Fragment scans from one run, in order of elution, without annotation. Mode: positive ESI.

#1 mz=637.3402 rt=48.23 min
311.1566[45] 319.0922[31] 337.2182[35] 353.2022[41] 367.2180[113] 375.1419[419] 385.2598[50] 417.2679[37] 431.2155[999] 581.3173[558]

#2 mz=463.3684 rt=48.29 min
99.0776[410] 100.0412[307] 141.0753[994] 142.1238[515] 155.1942[507] 156.1218[461] 165.0991[185] 167.1772[112] 183.0471[142] 193.1393[179]
211.1803[107] 277.0880[148] 289.3221[219] 290.2182[515] 291.2601[667] 295.1388[187] 303.1404[217] 304.2034[580] 305.2224[707] 308.2777[307]
309.2193[377] 322.2868[379] 323.2650[427] 333.2191[276] 351.2909[898] 427.4697[103] 445.4740[999] 446.3758[500]

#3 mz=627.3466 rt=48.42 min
130.9926[143] 145.0451[131] 161.1196[103] 163.1611[105] 187.1125[134] 265.3016[132] 271.2161[322] 301.3198[103] 314.7339[722] 339.2774[999]
341.3996[475] 342.3801[173] 345.4208[255] 347.4008[106] 353.3470[99] 371.4044[322] 535.6394[92] 553.5901[179] 568.6605[88] 570.9286[89]
571.5806[135] 574.7814[90] 581.5875[82] 583.6155[135] 585.4056[82] 608.7944[362] 609.5693[644] 610.4517[298]

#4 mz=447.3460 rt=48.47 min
85.0698[161] 99.0480[136] 141.0450[658] 148.9452[141] 289.1231[999] 307.2195[261]

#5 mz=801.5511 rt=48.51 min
203.0923[49] 219.1225[999] 728.4677[71] 783.8757[101] 784.5904[197]

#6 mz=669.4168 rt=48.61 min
205.1051[73] 223.0961[74] 251.2631[121] 402.2836[104] 409.3518[83] 481.4215[62] 484.2705[65] 486.3142[74] 490.3300[84] 522.4351[93]
543.6728[66] 545.6663[110] 560.7538[152] 564.4697[64] 571.5270[143] 585.7720[105] 595.8449[126] 600.2675[91] 609.5798[177] 610.7663[222]
611.5846[999] 613.6021[227] 633.5759[85] 637.7885[69] 642.6941[94] 650.7893[268] 651.7141[957] 652.6288[332]

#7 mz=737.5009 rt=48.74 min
184.0914[729] 185.0100[149] 311.2094[213] 369.3767[141] 378.2657[366] 484.8138[307] 497.4348[152] 553.6378[164] 596.1713[274] 596.8311[414]
609.3566[186] 618.6985[153] 636.7305[144] 637.7068[272] 639.6232[999] 648.5804[211] 655.5567[164] 661.4954[355] 674.6862[169] 676.7534[144]
677.5778[160] 678.6642[374] 679.6332[624] 701.0721[277] 702.5432[421] 718.8311[619] 719.6496[920] 720.6155[450]

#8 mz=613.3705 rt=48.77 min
443.1767[32] 444.1805[155] 445.1833[187] 499.2395[59] 500.2430[530] 501.2458[999] 557.3086[114]

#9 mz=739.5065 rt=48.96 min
154.9062[147] 177.1078[63] 183.9761[208] 195.0753[89] 211.0290[189] 219.1545[127] 247.2290[218] 265.2606[779] 285.2018[375] 303.2331[638]
321.2856[344] 323.3010[117] 401.2965[385] 419.3682[285] 427.2196[61] 457.2622[284] 475.3068[277] 529.7084[163] 581.2920[56] 603.5229[999]
641.5972[193] 679.5599[916] 680.5603[308] 681.5952[57] 683.5679[119] 710.7475[248] 721.4271[296] 722.4322[152]

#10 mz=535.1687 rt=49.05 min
199.1014[40] 283.2732[46] 310.3170[50] 345.3778[39] 379.4126[89] 403.2400[40] 405.2544[94] 427.4874[34] 433.4770[37] 458.3156[53]
458.9559[41] 461.5122[37] 463.2541[82] 473.5252[42] 474.6979[51] 475.4469[262] 476.4536[100] 477.3858[97] 479.5016[108] 489.4706[131]
491.3816[77] 493.2355[88] 499.5464[89] 502.2132[80] 503.3765[40] 517.4677[999] 518.3400[89] 526.9529[97]

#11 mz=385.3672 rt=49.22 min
97.0681[39] 241.2576[35] 293.3177[36] 311.2589[52] 313.3531[189] 322.7583[39] 325.2525[45] 329.3787[33] 338.0626[40] 339.2939[32]
357.4402[32] 367.3846[999]

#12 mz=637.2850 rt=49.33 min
99.0260[251] 147.1167[235] 161.1324[28] 181.0082[36] 189.1639[34] 197.0033[60] 255.0239[37] 257.0393[32] 260.9745[116] 311.0861[37]
313.1021[33] 336.9989[28] 369.1641[55] 393.0652[104] 449.1308[832] 525.1797[38] 581.2396[39] 637.2867[999]

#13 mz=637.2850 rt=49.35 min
257.0132[43] 313.1863[45] 336.9925[40] 369.2945[116] 371.1012[66] 393.1157[92] 449.1802[819] 450.1772[69] 525.3375[102] 581.3053[999]
619.6791[55]

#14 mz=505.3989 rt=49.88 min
123.0258[41] 137.0644[39] 151.1940[38] 210.2559[43] 221.2747[34] 279.1927[36] 284.0659[34] 376.9306[40] 378.6615[36] 394.4482[73]
417.3826[30] 431.4940[37] 432.2759[32] 445.4665[123] 446.5055[58] 447.4937[83] 449.7308[71] 460.4441[48] 470.5323[32] 487.5054[999]
488.4805[535] 490.3640[34] 497.1191[235]

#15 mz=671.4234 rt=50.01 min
266.2379[51] 311.3607[104] 336.3983[51] 352.4237[86] 353.3945[123] 361.3793[62] 411.2707[65] 419.3260[40] 421.3782[42] 435.3245[47]
489.4038[64] 523.5124[47] 525.4157[65] 559.5405[67] 573.6337[148] 595.8464[61] 599.7427[46] 609.7115[40] 610.5746[59] 611.5398[253]
612.4553[999] 613.6071[585] 635.7650[122] 639.7773[88] 648.0876[54] 652.7908[60] 653.6081[775] 654.7690[145]

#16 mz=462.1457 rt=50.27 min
124.0750[31] 147.0657[67] 149.0450[231] 150.0436[40] 224.0635[31] 225.0442[40] 325.9899[40] 341.0166[370] 342.0179[999] 359.0289[241]
360.0288[705] 430.0893[295] 431.1765[31] 436.8932[30]

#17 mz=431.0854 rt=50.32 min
341.0333[157] 342.0394[160] 343.0081[999] 360.9902[144]

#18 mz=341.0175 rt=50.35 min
324.9867[198] 326.9665[11] 341.0178[999]

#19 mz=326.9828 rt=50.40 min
98.9842[6] 310.9619[9] 311.9603[7] 326.9843[999]

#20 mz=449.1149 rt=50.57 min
141.0491[80] 142.1648[52] 289.1595[42] 290.1154[59] 291.1453[92] 431.4585[149] 433.0717[999]

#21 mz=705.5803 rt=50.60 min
184.0733[999] 185.0770[251] 186.0777[111]

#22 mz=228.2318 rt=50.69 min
71.0591[125] 83.0017[41] 101.0865[81] 112.0664[153] 128.0475[501] 131.9422[47] 136.0333[88] 139.1418[41] 141.9954[50] 155.0921[102]
168.0959[154] 169.1634[115] 170.2085[450] 176.1341[66] 181.1062[95] 182.1394[240] 184.1635[62] 186.1337[222] 187.9434[49] 193.2137[291]
210.2628[999] 211.0869[835]

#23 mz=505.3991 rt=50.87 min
150.9903[40] 191.1353[37] 221.1340[60] 237.1694[32] 303.8582[48] 371.4131[37] 391.4336[35] 393.4375[51] 423.3894[44] 432.5054[78]
444.4053[43] 445.3838[44] 446.3910[93] 447.4258[46] 463.6678[32] 473.7084[36] 486.5834[40] 487.5519[999] 488.5696[624] 497.3858[117]

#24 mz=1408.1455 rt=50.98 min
703.6355[919] 704.6505[999] 705.6217[256] 717.6486[37] 886.7108[485] 887.7087[811] 888.7000[241]

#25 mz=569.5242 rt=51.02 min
268.1712[59] 286.3428[51] 315.3655[84] 343.2617[56] 344.3010[67] 363.3594[67] 381.3681[50] 413.4142[89] 429.2438[94] 430.3058[68]
479.8677[104] 481.5135[124] 489.5179[50] 493.6662[52] 506.3692[101] 508.8665[83] 510.3042[134] 511.7980[163] 513.3034[410] 513.9261[55]
524.4389[71] 534.6619[78] 537.3918[50] 551.5057[999] 552.4911[452] 553.5204[198] 560.1407[112] 561.0398[74]

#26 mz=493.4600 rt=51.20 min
385.4359[43] 403.4556[471] 421.4385[999] 439.4363[249] 448.4010[80]

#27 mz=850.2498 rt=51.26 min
222.0283[40] 281.1142[80] 355.1307[205] 371.3539[56] 429.1526[43] 445.2410[58] 503.3821[56] 519.3256[70] 651.5840[999] 665.6820[35]
717.8581[31] 748.6870[105] 749.5880[56] 752.7618[50] 757.1348[32] 762.6326[36] 763.6487[52] 789.7380[57] 790.6583[47] 791.8604[91]
815.2585[366] 831.8010[64] 832.9034[75]

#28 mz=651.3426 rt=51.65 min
277.1992[98] 295.2128[751] 321.9560[409] 591.5351[37] 632.8792[63] 634.2017[999]

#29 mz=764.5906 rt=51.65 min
95.0853[36] 184.0733[999] 265.2527[32] 339.2892[197] 623.5034[274]

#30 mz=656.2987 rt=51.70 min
94.9268[30] 95.0851[60] 109.1019[39] 288.2502[30] 300.0807[35] 342.3734[49] 355.3068[30] 433.9889[27] 489.5226[28] 537.1559[30]
656.2989[999]

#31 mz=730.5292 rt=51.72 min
146.9818[999] 147.9852[81] 148.9861[79] 184.0734[592] 523.4727[65] 524.4758[161] 525.4786[387] 545.4549[84] 546.4581[283] 547.4608[627]
670.4495[185] 671.4531[526] 730.5259[361]

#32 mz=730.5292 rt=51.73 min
183.9901[96] 546.5234[113] 547.5087[115] 669.5903[93] 670.5983[992] 671.4979[999]

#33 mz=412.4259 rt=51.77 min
212.2108[248] 213.2287[97] 240.2173[372] 241.2392[57] 268.2497[57] 301.1128[559] 338.3552[52] 352.2961[169] 369.4407[57] 370.4022[94]
394.3742[999] 395.4284[575]

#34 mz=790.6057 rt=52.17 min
184.0288[92] 603.6418[46] 604.6241[74] 605.6548[978] 649.7050[70] 692.5756[88] 731.6126[121] 732.6666[999] 772.8187[32]

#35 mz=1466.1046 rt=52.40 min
124.9996[106] 184.0731[999] 185.0773[103]

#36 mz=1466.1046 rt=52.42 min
732.6245[702] 733.6311[999] 734.6146[478] 746.6159[82] 747.6520[136] 748.6057[103] 915.6627[38] 916.6664[70] 917.7089[37] 1407.2297[39]

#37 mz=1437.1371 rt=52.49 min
705.6121[620] 719.6628[42] 732.5965[999] 746.6190[100] 915.6527[960]

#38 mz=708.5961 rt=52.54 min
124.9998[69] 184.0733[999] 185.0769[319] 186.0777[193]

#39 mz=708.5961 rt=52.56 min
184.0302[999] 185.0303[384] 186.0395[311] 186.9840[31] 690.6029[108]

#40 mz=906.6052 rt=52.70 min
355.1450[238] 359.9733[233] 394.2668[160] 402.4048[204] 429.1819[309] 430.1257[335] 536.2319[163] 538.2900[402] 561.5294[164] 615.7805[212]
616.8774[154] 622.7859[155] 646.5795[286] 697.9162[175] 706.8074[404] 724.7200[213] 729.6433[195] 735.1649[259] 754.7234[376] 759.8029[288]
786.6281[239] 846.1836[252] 847.7603[482] 848.7873[314] 875.3426[158] 887.9870[408] 888.8679[999] 889.8052[737]

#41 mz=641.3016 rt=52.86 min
249.1836[45] 267.2203[627] 339.9944[273] 622.9655[77] 624.2307[999]

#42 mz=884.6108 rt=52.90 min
184.0086[355] 278.2557[114] 385.4766[126] 452.7707[149] 496.2947[117] 504.5877[239] 506.4604[319] 539.6774[120] 575.6714[139] 605.6545[379]
607.6500[139] 619.3809[175] 628.6588[216] 629.6897[115] 630.3915[312] 643.4747[420] 662.5220[140] 745.5959[159] 758.6867[125] 789.8743[210]
809.7533[170] 824.7232[999] 826.5742[358] 831.6742[207] 849.8049[323] 852.9515[205] 866.7661[781] 867.9232[180]

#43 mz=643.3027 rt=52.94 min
267.1938[333] 268.2377[127] 269.3304[175] 340.0522[89] 341.0056[38] 342.0386[145] 624.0644[41] 625.7341[271] 626.4247[999]

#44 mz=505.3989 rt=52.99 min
177.1602[36] 178.1729[30] 207.1820[35] 223.1445[44] 231.1346[36] 263.1981[35] 407.4088[41] 421.4673[37] 431.4997[33] 433.4390[58]
439.4432[46] 445.4447[52] 447.3278[138] 449.5327[115] 463.5042[39] 469.5377[50] 477.4767[74] 487.5185[999] 488.3639[240] 497.0302[100]

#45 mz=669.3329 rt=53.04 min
283.3233[55] 405.3563[57] 522.6746[41] 523.5831[43] 544.6119[999] 545.5588[655] 571.5032[77] 611.5920[38] 613.4495[70] 650.6329[70]
651.5928[169] 652.5284[72]

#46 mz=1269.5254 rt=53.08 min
544.0283[269] 596.5498[737] 684.6042[656] 721.5080[999] 732.5623[198] 754.0400[396] 758.8458[262] 780.7409[211] 805.6108[787] 854.5881[376]
916.8389[103] 918.8349[286] 1038.0226[300] 1061.0786[264] 1132.7032[614] 1167.5170[415] 1210.9299[192] 1252.1564[274]

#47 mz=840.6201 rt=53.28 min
627.7001[57] 653.7466[53] 654.7062[44] 655.6790[999] 755.7104[225] 780.8276[114] 781.7046[144] 782.7720[170] 822.7502[83]

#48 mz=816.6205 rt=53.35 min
184.0030[374] 605.6338[999] 617.6913[44] 629.6809[63] 630.6682[174] 631.6312[610] 675.7090[71] 688.9598[40] 718.5468[145] 757.4078[216]
758.6752[626] 760.5221[59] 798.7878[142] 799.7250[212]

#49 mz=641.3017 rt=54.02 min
267.1971[904] 340.0539[259] 355.1502[64] 379.8828[37] 482.5616[30] 529.3693[44] 543.6166[36] 581.5179[37] 583.6600[105] 584.5657[63]
585.4304[362] 589.3752[42] 599.2678[57] 605.5629[78] 609.6177[32] 622.7920[313] 623.7675[999] 624.4896[910]

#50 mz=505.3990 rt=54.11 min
123.1162[33] 140.0232[41] 193.2324[39] 195.1768[36] 253.2603[42] 280.9753[86] 283.0779[47] 343.0844[40] 379.3614[42] 404.4266[41]
405.3918[60] 407.4327[66] 417.1897[95] 427.5154[36] 437.4962[40] 439.4900[80] 445.5268[89] 448.4661[38] 449.4461[143] 459.4032[42]
463.4745[56] 469.4596[51] 487.4819[999] 488.4435[194] 497.0289[194]

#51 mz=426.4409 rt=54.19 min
166.0794[79] 179.0680[66] 194.0764[102] 218.2339[229] 223.0763[77] 238.1155[84] 240.2995[110] 247.1144[92] 254.2999[151] 255.2116[129]
259.2059[999] 269.1724[149] 290.2409[87] 292.2261[80] 294.1957[92] 295.1928[142] 297.2302[78] 309.2620[126] 340.4136[77] 342.3682[110]
356.3910[65] 366.2927[129] 376.3705[154] 391.4538[190] 397.3640[133] 407.8076[155] 409.4968[861] 410.2163[113]

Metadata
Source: Homo sapiens
Instrument: LTQ Orbitrap Velos
Material: Calu-3 2B4 cells
Time: 18 hours
Treatment: MERS-CoV expressing RFP infection
Method: lipidomics, positive mode
Project: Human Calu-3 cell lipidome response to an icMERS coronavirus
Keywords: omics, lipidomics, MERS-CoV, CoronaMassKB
